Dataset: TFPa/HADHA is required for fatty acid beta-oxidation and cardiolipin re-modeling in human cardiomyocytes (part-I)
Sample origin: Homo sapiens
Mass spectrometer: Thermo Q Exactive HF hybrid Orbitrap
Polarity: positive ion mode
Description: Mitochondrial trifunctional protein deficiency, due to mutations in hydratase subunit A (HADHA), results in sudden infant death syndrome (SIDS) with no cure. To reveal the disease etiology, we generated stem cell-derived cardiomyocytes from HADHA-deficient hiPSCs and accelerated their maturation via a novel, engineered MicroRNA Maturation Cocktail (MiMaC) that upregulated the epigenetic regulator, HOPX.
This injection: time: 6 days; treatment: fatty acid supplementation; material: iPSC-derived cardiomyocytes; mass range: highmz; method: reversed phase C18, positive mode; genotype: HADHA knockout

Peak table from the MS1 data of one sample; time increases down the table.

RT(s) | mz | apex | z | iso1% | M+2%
38 | 1519.048 | 1.5e5 | 1 | 101 | 51
200 | 1336.063 | 3.9e5 | - | - | -
200 | 1387.813 | 3.1e5 | 1 | 88 | 47
200 | 1382.101 | 2.6e5 | 1 | 111 | -
200 | 1355.029 | 2.5e5 | 2 | 148 | -
200 | 1799.704 | 2.3e5 | 2 | 118 | -
200 | 1799.206 | 2.2e5 | 1 | 127 | -
200 | 1811.246 | 2.0e5 | - | - | -
200 | 1495.924 | 1.8e5 | - | - | -
200 | 1796.729 | 1.7e5 | 2 | 138 | -
200 | 1819.269 | 1.3e5 | - | - | -
200 | 1837.312 | 1.2e5 | - | - | -
200 | 1827.786 | 1.2e5 | - | - | -
200 | 1385.516 | 1.1e5 | - | - | -
200 | 1341.551 | 9.9e4 | - | - | -
200 | 1292.669 | 9.4e4 | - | - | -
200 | 1807.252 | 4.9e4 | - | - | -
201 | 1373.523 | 9.6e4 | - | - | -
201 | 1832.784 | 3.9e5 | - | - | -
201 | 1821.186 | 3.8e5 | - | - | -
201 | 1389.109 | 2.8e5 | 2 | 185 | -
201 | 1784.216 | 2.8e5 | 1 | 55 | -
201 | 1826.284 | 2.6e5 | - | - | -
201 | 1365.590 | 1.5e5 | 2 | 168 | -
201 | 1415.010 | 1.2e5 | - | - | -
201 | 1342.033 | 4.9e4 | - | - | -
202 | 1408.491 | 3.9e5 | 1 | 84 | 53
202 | 1409.997 | 3.5e5 | 1 | 45 | -
202 | 1852.177 | 2.9e5 | - | - | -
202 | 1382.591 | 2.7e5 | 2 | 105 | -
202 | 1342.519 | 2.3e5 | - | - | -
202 | 1850.172 | 2.1e5 | 2 | 285 | -
202 | 1818.275 | 1.9e5 | - | - | -
202 | 1910.630 | 1.9e5 | - | - | -
202 | 1401.142 | 1.7e5 | 2 | 115 | -
202 | 1812.256 | 1.7e5 | - | - | -
202 | 1785.712 | 1.7e5 | - | - | -
202 | 1407.487 | 1.6e5 | - | - | -
202 | 1375.589 | 1.3e5 | 2 | 87 | -
202 | 1860.692 | 1.2e5 | - | - | -
202 | 1357.520 | 1.2e5 | 2 | 242 | -
202 | 1393.627 | 1.2e5 | 2 | 144 | -
202 | 1836.309 | 1.2e5 | - | - | -
202 | 1343.028 | 9.7e4 | - | - | -
202 | 1807.670 | 9.6e4 | - | - | -
202 | 1912.647 | 9.0e4 | - | - | -
202 | 1293.675 | 8.3e4 | - | - | -
225 | 1313.610 | 7.0e4 | 1 | 85 | 42
230 | 1583.979 | 5.4e4 | 1 | 103 | 62
230 | 1605.961 | 4.4e4 | 1 | 102 | 65
230 | 1561.996 | 4.2e4 | 1 | 93 | 62
230 | 1633.997 | 1.3e5 | 1 | 104 | 60
230 | 1613.019 | 1.0e5 | - | - | -
231 | 1655.980 | 1.1e5 | 1 | 106 | -
231 | 1713.938 | 4.5e4 | 1 | 99 | 88
233 | 1657.991 | 7.6e4 | 1 | 94 | 69
233 | 1636.011 | 1.0e5 | 1 | 88 | 63
233 | 1614.030 | 1.0e5 | 1 | 91 | 52
233 | 1716.950 | 4.0e4 | 1 | 64 | -
234 | 1542.029 | 1.9e5 | 1 | 91 | 45
234 | 1631.976 | 1.2e5 | 1 | 115 | -
234 | 1601.958 | 8.1e4 | 1 | 111 | 71
234 | 1725.893 | 8.1e4 | - | - | -
234 | 1727.912 | 6.1e4 | - | - | -
234 | 1689.933 | 5.2e4 | 1 | 88 | 93
234 | 1559.058 | 5.2e4 | 1 | 90 | -
234 | 1524.015 | 4.8e4 | 1 | 74 | 34
234 | 1619.969 | 4.0e4 | 2 | 114 | -
234 | 1729.924 | 3.9e4 | 1 | 80 | 58
234 | 1666.433 | 3.8e4 | 1 | 107 | 100
234 | 1665.933 | 1.4e5 | 1 | 104 | 92
234 | 1608.476 | 9.3e4 | 1 | 92 | 38
234 | 1211.728 | 6.5e4 | 2 | 136 | -
234 | 1240.707 | 6.4e4 | 2 | 140 | -
234 | 1692.944 | 5.2e4 | 1 | 87 | 58
234 | 1637.455 | 5.2e4 | 1 | 92 | 51
234 | 1579.975 | 4.3e4 | 1 | 87 | 72
234 | 1705.923 | 4.0e4 | 1 | 86 | 92
234 | 1596.978 | 3.7e4 | 2 | 158 | -
234 | 1605.468 | 3.6e4 | 2 | 160 | -
234 | 1723.891 | 6.4e4 | 1 | 105 | -
234 | 1726.895 | 5.7e4 | - | - | -
234 | 1728.920 | 4.6e4 | - | - | -
234 | 1649.953 | 4.0e4 | 1 | 85 | -
237 | 1213.684 | 6.9e4 | 1 | 72 | 26
243 | 1255.649 | 1.0e5 | 1 | 72 | 58
243 | 1313.608 | 4.0e4 | 1 | 73 | 100
248 | 1216.903 | 5.0e4 | 1 | 104 | -
248 | 1217.405 | 6.5e4 | 1 | 51 | -
249 | 1268.438 | 4.0e4 | - | - | -
249 | 1561.978 | 3.6e4 | - | - | -
249 | 1537.993 | 6.7e4 | 1 | 92 | -
249 | 1267.756 | 5.6e4 | 1 | 72 | 31
249 | 1516.011 | 7.2e4 | 1 | 89 | -
249 | 1559.974 | 6.0e4 | 1 | 93 | -
249 | 1668.954 | 5.0e4 | 1 | 84 | 62
249 | 1542.051 | 5.0e4 | 1 | 90 | -
249 | 1540.003 | 3.9e4 | 1 | 51 | -
249 | 1609.991 | 1.5e5 | 1 | 98 | -
249 | 1591.025 | 4.5e4 | - | - | -
249 | 1588.009 | 1.8e5 | 1 | 92 | -
249 | 1470.061 | 5.5e4 | 1 | 94 | 52
249 | 1492.032 | 3.6e4 | 1 | 92 | -
249 | 1660.009 | 9.2e4 | 1 | 106 | 56
250 | 1566.027 | 1.8e5 | 1 | 93 | -
250 | 1616.041 | 1.7e5 | 1 | 104 | -
250 | 1638.022 | 1.4e5 | 1 | 104 | -
250 | 1520.078 | 7.7e4 | 1 | 103 | -
250 | 1642.055 | 5.5e4 | 1 | 93 | -
250 | 1497.015 | 4.5e4 | - | - | -
250 | 1526.039 | 3.8e4 | 1 | 45 | -
250 | 1637.864 | 3.1e5 | 1 | 110 | 67
250 | 1281.630 | 2.2e5 | 1 | 86 | 46
250 | 1709.852 | 2.0e5 | 1 | 90 | 56
250 | 1768.787 | 1.6e5 | 1 | 91 | 69
250 | 1682.925 | 1.5e5 | 1 | 114 | 66
250 | 1544.046 | 1.4e5 | 1 | 79 | -
250 | 1245.918 | 1.3e5 | 2 | 175 | -
250 | 1595.061 | 1.1e5 | 1 | 79 | -
250 | 1239.608 | 6.0e4 | - | - | -
250 | 1476.033 | 5.1e4 | - | - | -
250 | 1664.032 | 4.7e4 | 1 | 91 | -
250 | 1621.069 | 3.9e4 | - | - | -
250 | 1337.692 | 3.9e4 | - | - | -
251 | 1615.881 | 2.8e5 | 1 | 113 | 60
251 | 1880.659 | 6.6e4 | - | - | -
251 | 1389.810 | 6.2e4 | 1 | 79 | -
251 | 1708.940 | 6.2e4 | - | - | -
251 | 1893.849 | 5.9e4 | - | - | -
251 | 1296.951 | 4.7e4 | 2 | 168 | -
251 | 1775.691 | 4.0e5 | 1 | 122 | 80
251 | 1691.914 | 3.4e5 | 1 | 77 | 52
251 | 1817.679 | 3.3e5 | 1 | 95 | 73
251 | 1755.054 | 2.6e5 | 1 | 112 | -
251 | 1754.481 | 2.4e5 | - | - | -
251 | 1475.362 | 2.0e5 | - | - | -
251 | 1713.894 | 2.0e5 | 1 | 105 | 85
251 | 1760.438 | 1.9e5 | - | - | -
251 | 1739.026 | 1.6e5 | - | - | -
251 | 1475.860 | 1.4e5 | - | - | -
251 | 1737.458 | 1.4e5 | - | - | -
251 | 1760.493 | 1.3e5 | 2 | 119 | -
251 | 1795.790 | 1.3e5 | - | - | -
251 | 1430.898 | 8.7e4 | - | - | -
251 | 1822.692 | 8.6e4 | - | - | -
252 | 1349.841 | 5.3e4 | - | - | -
252 | 1347.984 | 3.8e4 | 2 | 222 | -
252 | 1685.860 | 2.7e5 | 1 | 108 | -
252 | 1596.074 | 2.0e5 | 1 | 99 | 50
252 | 1474.358 | 1.4e5 | 2 | 148 | -
252 | 1623.888 | 1.2e5 | 1 | 132 | -
252 | 1352.749 | 8.4e4 | - | - | -
252 | 1476.360 | 6.2e4 | - | - | -
253 | 1658.924 | 4.0e5 | 1 | 114 | 60
253 | 1427.885 | 2.5e5 | 1 | 100 | 57
253 | 1618.057 | 1.5e5 | 1 | 97 | 70
253 | 1273.878 | 1.2e5 | - | - | -
253 | 1843.875 | 9.5e4 | - | - | -
253 | 1520.045 | 8.6e4 | - | - | -
253 | 1640.033 | 7.8e4 | 1 | 72 | -
253 | 1415.879 | 7.6e4 | - | - | -
253 | 1588.086 | 7.6e4 | - | - | -
253 | 1680.851 | 6.7e4 | - | - | -
253 | 1649.433 | 8.0e4 | 1 | 69 | -
253 | 1315.752 | 6.2e4 | 1 | 130 | -
253 | 1552.052 | 4.8e4 | - | - | -
254 | 1542.024 | 9.7e4 | 1 | 100 | -
254 | 1274.944 | 9.4e4 | 2 | 171 | -
254 | 1649.935 | 6.5e4 | - | - | -
254 | 1629.984 | 4.9e4 | 1 | 90 | -
254 | 1678.426 | 4.6e4 | - | - | -
254 | 1297.736 | 4.1e4 | 1 | 106 | -
254 | 1605.989 | 1.9e5 | 1 | 88 | 59
254 | 1584.008 | 1.3e5 | 1 | 92 | 64
254 | 1496.067 | 9.5e4 | 1 | 74 | 49
254 | 1477.047 | 9.0e4 | 1 | 98 | 50
254 | 1598.507 | 6.9e4 | 1 | 66 | -
254 | 1605.028 | 6.9e4 | - | - | -
254 | 1598.996 | 6.2e4 | - | - | -
254 | 1987.778 | 5.4e4 | 1 | 130 | -
254 | 1582.037 | 5.1e4 | 1 | 82 | -
254 | 1709.965 | 4.3e4 | - | - | -
254 | 1678.909 | 4.1e4 | - | - | -
254 | 1612.507 | 1.8e5 | 1 | 79 | 29
254 | 1669.963 | 1.6e5 | 1 | 96 | 84
254 | 1601.515 | 1.6e5 | 2 | 110 | -
254 | 1499.027 | 1.4e5 | 1 | 98 | 55
254 | 1214.751 | 1.0e5 | 2 | 108 | -
254 | 1244.232 | 9.8e4 | 1 | 58 | 36
254 | 1609.500 | 9.2e4 | 2 | 114 | -
254 | 1641.489 | 8.5e4 | 1 | 108 | 62
254 | 1636.002 | 8.2e4 | 1 | 88 | 83
254 | 1621.958 | 7.4e4 | 1 | 74 | -
254 | 1617.484 | 6.1e4 | 1 | 70 | 53
254 | 1579.088 | 5.4e4 | 1 | 71 | -
254 | 1996.262 | 5.0e4 | - | - | -
254 | 1728.919 | 5.0e4 | 1 | 124 | 88
254 | 1272.710 | 4.9e4 | 2 | 136 | -
254 | 1638.475 | 4.4e4 | 2 | 156 | -
254 | 1211.740 | 4.1e4 | 2 | 132 | -
254 | 1620.964 | 3.9e4 | - | - | -
254 | 1700.441 | 3.9e4 | - | - | -
254 | 1325.975 | 3.8e4 | 2 | 161 | -
254 | 1240.720 | 3.8e4 | 2 | 112 | -
254 | 1654.485 | 3.8e4 | - | - | -
254 | 1539.515 | 3.6e4 | - | - | -
255 | 1243.752 | 1.9e5 | 1 | 82 | 35
255 | 1641.995 | 6.7e4 | 2 | 137 | -
255 | 1668.956 | 5.2e4 | - | - | -
255 | 1627.999 | 4.8e4 | 1 | 76 | -
255 | 1522.005 | 4.5e4 | 1 | 146 | -
255 | 1697.004 | 4.0e4 | - | - | -
255 | 1630.489 | 3.8e4 | 2 | 116 | -
255 | 1647.984 | 5.2e4 | - | - | -
255 | 1710.965 | 4.4e4 | - | - | -
255 | 1712.953 | 3.9e4 | 1 | 73 | -
255 | 1655.506 | 5.1e4 | 1 | 72 | -
255 | 1645.020 | 4.2e4 | 1 | 42 | -
255 | 1257.751 | 5.6e4 | 2 | 112 | -
256 | 1676.024 | 3.3e5 | 1 | 99 | 65
256 | 1698.007 | 2.2e5 | 1 | 105 | 69
256 | 1755.967 | 6.6e4 | 1 | 111 | 90
256 | 1691.989 | 5.0e4 | 1 | 100 | 81
256 | 1698.510 | 4.1e4 | 1 | 90 | -
256 | 1632.062 | 1.7e5 | 1 | 96 | 54
256 | 1330.741 | 5.5e4 | - | - | -
256 | 1734.974 | 4.0e4 | 1 | 89 | -
256 | 1727.503 | 3.9e4 | 1 | 77 | -
256 | 1649.094 | 3.8e4 | 1 | 104 | -
256 | 1298.246 | 3.6e4 | - | - | -
256 | 1741.507 | 5.2e4 | 1 | 86 | 64
256 | 1329.739 | 4.3e4 | 2 | 153 | -
257 | 1784.007 | 3.8e5 | 1 | 106 | 59
257 | 1657.045 | 1.6e5 | - | - | -
257 | 1343.754 | 1.0e5 | 2 | 143 | -
257 | 1777.988 | 8.5e4 | 1 | 101 | -
257 | 1527.063 | 8.3e4 | - | - | -
257 | 1755.999 | 8.2e4 | 1 | 94 | -
257 | 1300.753 | 7.6e4 | 2 | 123 | -
257 | 1280.767 | 6.9e4 | 1 | 40 | -
257 | 1690.028 | 6.6e4 | 1 | 107 | 78
257 | 1728.017 | 5.5e4 | - | - | -
257 | 1719.526 | 5.2e4 | 1 | 121 | 104
257 | 1712.006 | 5.1e4 | - | - | -
257 | 1416.890 | 5.1e4 | 1 | 46 | -
257 | 1733.993 | 4.9e4 | - | - | -
257 | 1372.733 | 4.9e4 | 2 | 117 | -
257 | 1607.008 | 4.6e4 | - | - | -
257 | 1750.009 | 4.5e4 | - | - | -
257 | 1563.048 | 4.5e4 | 1 | 85 | -
257 | 1587.038 | 3.9e4 | - | - | -
257 | 1331.242 | 3.9e4 | 2 | 88 | -
257 | 1349.228 | 3.8e4 | 1 | 58 | -
257 | 1775.984 | 3.7e4 | 1 | 101 | -
257 | 1800.977 | 3.7e4 | - | - | -
257 | 1369.717 | 3.6e4 | 2 | 104 | -
257 | 1332.761 | 5.4e4 | 2 | 132 | -
257 | 1341.747 | 4.3e4 | - | - | -
257 | 1837.939 | 3.8e4 | 1 | 82 | 79
257 | 1710.025 | 3.8e4 | - | - | -
257 | 1750.503 | 3.7e4 | 1 | 128 | -
257 | 1613.069 | 9.3e4 | 1 | 112 | 60
257 | 1762.531 | 7.7e4 | 1 | 77 | -
257 | 1784.507 | 6.5e4 | 1 | 73 | -
257 | 1773.008 | 6.3e4 | 2 | 147 | -
257 | 1341.246 | 5.7e4 | 1 | 54 | -
257 | 1722.010 | 3.7e4 | 1 | 90 | -
257 | 1635.049 | 1.7e5 | 1 | 98 | 52
257 | 1658.043 | 1.1e5 | 1 | 49 | 23
257 | 1508.068 | 8.8e4 | 1 | 85 | 52
257 | 1303.962 | 7.6e4 | 2 | 148 | -
257 | 1841.965 | 7.5e4 | - | - | -
257 | 1551.054 | 5.9e4 | - | - | -
257 | 1458.053 | 5.7e4 | 1 | 85 | -
257 | 1415.886 | 5.6e4 | - | - | -
257 | 1780.001 | 5.6e4 | 1 | 95 | 90
257 | 1280.263 | 4.9e4 | 1 | 107 | -
257 | 1311.777 | 4.4e4 | 1 | 78 | -
257 | 1767.482 | 4.3e4 | - | - | -
257 | 1748.003 | 4.3e4 | 1 | 99 | -
257 | 1798.962 | 4.0e4 | 1 | 119 | -
257 | 1714.993 | 3.9e4 | - | - | -
257 | 1812.966 | 3.8e4 | 1 | 136 | -
258 | 1836.943 | 3.8e4 | - | - | -
258 | 1760.010 | 7.0e4 | 1 | 78 | -
258 | 1744.507 | 3.7e4 | - | - | -
258 | 1738.012 | 6.6e4 | 1 | 99 | -
258 | 1716.039 | 8.8e4 | 1 | 87 | -
258 | 1357.264 | 5.9e4 | - | - | -
258 | 1804.992 | 3.8e4 | - | - | -
259 | 1724.026 | 6.3e4 | - | - | -
259 | 1803.994 | 3.9e4 | 1 | 113 | -
259 | 1796.993 | 3.8e4 | - | - | -
259 | 1767.064 | 2.5e5 | 1 | 57 | -
259 | 1788.035 | 1.9e5 | 1 | 93 | -
259 | 1810.030 | 1.3e5 | 1 | 107 | -
259 | 1702.038 | 9.0e4 | 1 | 106 | 82
259 | 1725.023 | 6.7e4 | 1 | 73 | -
259 | 1807.008 | 3.9e4 | - | - | -
259 | 1356.263 | 3.7e4 | 2 | 95 | -
259 | 1790.043 | 1.2e5 | 1 | 55 | -
259 | 1769.059 | 6.5e4 | - | - | -
259 | 1819.991 | 3.7e4 | - | - | -
259 | 1680.057 | 1.6e5 | 1 | 108 | 59
259 | 1787.020 | 1.2e5 | - | - | -
259 | 1382.777 | 7.8e4 | 2 | 191 | -
259 | 1357.770 | 6.0e4 | 2 | 170 | -
259 | 1893.998 | 5.8e4 | 1 | 108 | 87
259 | 1783.003 | 5.3e4 | - | - | -
259 | 1802.051 | 5.2e4 | - | - | -
259 | 1612.047 | 5.2e4 | - | - | -
259 | 1844.979 | 4.5e4 | 1 | 140 | -
259 | 1798.008 | 4.3e4 | 1 | 126 | -
259 | 1869.987 | 4.1e4 | 1 | 102 | 93
259 | 1355.760 | 4.0e4 | - | - | -
259 | 1387.248 | 4.0e4 | 2 | 128 | -
259 | 1769.540 | 3.8e4 | 1 | 81 | -
259 | 1852.003 | 3.7e4 | 1 | 102 | 84
260 | 1836.039 | 3.4e5 | 1 | 116 | 64
260 | 1720.078 | 3.3e5 | 1 | 104 | 54
260 | 1765.042 | 2.1e5 | 1 | 136 | -
260 | 1814.560 | 1.2e5 | 1 | 66 | -
260 | 1830.022 | 9.9e4 | - | - | -
260 | 1808.035 | 9.8e4 | 1 | 119 | -
260 | 1371.787 | 7.8e4 | 2 | 92 | -
260 | 1658.074 | 7.1e4 | - | - | -
260 | 1832.026 | 6.9e4 | 1 | 74 | 88
260 | 1836.536 | 6.7e4 | 1 | 82 | 48
260 | 1811.540 | 6.4e4 | 2 | 168 | -
260 | 1380.273 | 5.5e4 | 2 | 117 | -
260 | 1596.081 | 5.4e4 | 1 | 84 | 52
260 | 1823.028 | 5.2e4 | 1 | 108 | -
260 | 1822.537 | 5.2e4 | 1 | 92 | -
260 | 1778.046 | 5.2e4 | - | - | -
260 | 1841.011 | 4.7e4 | 1 | 91 | 54
260 | 1775.530 | 4.4e4 | 2 | 131 | -
260 | 1797.521 | 4.4e4 | 1 | 79 | 88
260 | 1764.528 | 4.1e4 | 1 | 89 | -
260 | 1833.524 | 4.0e4 | 2 | 152 | -
260 | 1715.022 | 3.6e4 | - | - | -
260 | 1773.106 | 2.4e5 | - | - | -
260 | 1692.040 | 9.2e4 | 1 | 76 | -
260 | 1789.123 | 7.3e4 | - | - | -
260 | 1789.551 | 7.0e4 | 1 | 102 | 46
260 | 1803.566 | 5.9e4 | 1 | 71 | -
260 | 1619.056 | 3.6e4 | - | - | -
261 | 1778.549 | 4.4e4 | - | - | -
261 | 1831.026 | 9.0e4 | - | - | -
261 | 1384.282 | 6.0e4 | - | - | -
261 | 1737.555 | 5.9e4 | - | - | -
261 | 1590.067 | 5.0e4 | - | - | -
261 | 1737.088 | 4.6e4 | 1 | 98 | -
261 | 1534.077 | 4.1e4 | - | - | -
261 | 1373.294 | 4.0e4 | - | - | -
261 | 1379.769 | 3.8e4 | - | - | -
261 | 1510.085 | 4.2e5 | 1 | 81 | 41
261 | 1637.062 | 4.1e5 | 1 | 94 | 51
261 | 1615.081 | 3.5e5 | 1 | 101 | 51
261 | 1529.079 | 2.7e5 | 1 | 97 | 43
261 | 1706.074 | 2.5e5 | 1 | 113 | 63
261 | 1230.767 | 2.1e5 | - | - | -
261 | 1659.046 | 2.1e5 | 1 | 95 | -
261 | 1209.747 | 2.0e5 | 1 | 82 | 31
261 | 1551.061 | 1.7e5 | 1 | 102 | 83
261 | 1787.119 | 1.6e5 | 1 | 79 | -
261 | 1684.092 | 1.3e5 | 1 | 109 | 48
261 | 1434.054 | 1.2e5 | 1 | 104 | 52
261 | 1687.084 | 1.1e5 | - | - | -
261 | 1796.094 | 1.1e5 | 1 | 33 | -
261 | 1484.068 | 1.0e5 | 1 | 85 | 56
261 | 1561.109 | 9.6e4 | - | - | -
261 | 1669.054 | 8.8e4 | 1 | 128 | 99
261 | 1731.077 | 8.3e4 | 1 | 50 | -
261 | 1503.064 | 8.2e4 | 1 | 94 | 57
261 | 1579.099 | 8.2e4 | 1 | 106 | 42
261 | 1665.101 | 7.9e4 | 1 | 104 | 69
261 | 1294.278 | 7.1e4 | 2 | 150 | -
261 | 1752.048 | 6.8e4 | 1 | 89 | 58
261 | 1694.058 | 6.4e4 | 1 | 138 | -
261 | 1818.083 | 5.9e4 | - | - | -
261 | 1691.033 | 5.8e4 | - | - | -
261 | 1620.062 | 5.7e4 | - | - | -
261 | 1244.783 | 5.5e4 | - | - | -
261 | 1587.040 | 5.4e4 | 1 | 84 | -
261 | 1525.044 | 5.1e4 | 1 | 79 | -
261 | 1713.014 | 5.0e4 | - | - | -
261 | 1565.060 | 5.0e4 | 1 | 96 | -
261 | 1752.521 | 5.0e4 | - | - | -
261 | 1323.759 | 4.9e4 | - | - | -
261 | 1576.067 | 4.9e4 | 1 | 74 | -
261 | 1267.717 | 4.8e4 | - | - | -
261 | 1747.545 | 4.8e4 | 2 | 148 | -
261 | 1603.091 | 4.4e4 | 1 | 56 | -
261 | 1736.014 | 4.1e4 | - | - | -
261 | 1419.088 | 3.8e4 | 1 | 89 | -
261 | 1299.755 | 3.7e4 | - | - | -
261 | 1340.275 | 3.6e4 | - | - | -
262 | 1332.980 | 8.2e4 | 2 | 138 | -
262 | 1779.546 | 4.7e4 | - | - | -
262 | 1778.015 | 4.3e4 | 1 | 70 | -
